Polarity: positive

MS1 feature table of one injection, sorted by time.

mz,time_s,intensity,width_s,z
577.542,1015,3.2e1,4,-
313.237,1015,2.4e1,4,-
706.725,1015,2.0e1,6,-
696.641,1015,1.8e1,3,-
407.340,1015,1.5e1,4,-
540.536,1015,4.4e1,10,-
650.645,1015,4.3e1,3,-
575.517,1015,3.0e1,3,-
680.683,1015,2.7e1,3,-
521.477,1015,2.3e1,4,-
712.659,1015,1.9e1,6,-
424.351,1015,1.3e1,3,-
588.541,1016,4.5e1,8,-
751.518,1016,2.0e1,4,-
401.285,1016,4.7e1,14,-
602.557,1016,4.2e1,7,-
621.592,1016,4.0e1,7,-
548.500,1016,3.9e1,4,-
574.515,1016,3.2e1,5,-
716.690,1016,2.3e1,10,-
484.384,1017,1.6e1,4,-
715.669,1017,1.0e1,4,-
632.598,1017,5.0e1,2,-
519.146,1017,4.5e1,5,-
443.331,1017,3.1e1,10,1
597.592,1017,3.1e1,6,-
545.120,1017,1.6e1,3,-
565.191,1018,4.3e1,5,-
579.547,1018,3.9e1,6,-
708.497,1018,2.6e1,9,-
589.534,1018,4.2e1,6,-
414.272,1018,3.4e1,6,-
699.594,1018,2.6e1,5,-
639.646,1018,1.8e1,9,-
111.018,1018,1.3e1,6,-
586.519,1019,3.3e1,9,-
313.233,1019,3.2e1,3,-
217.109,1019,3.1e1,8,-
763.515,1019,2.5e1,4,-
533.470,1019,1.6e1,3,-
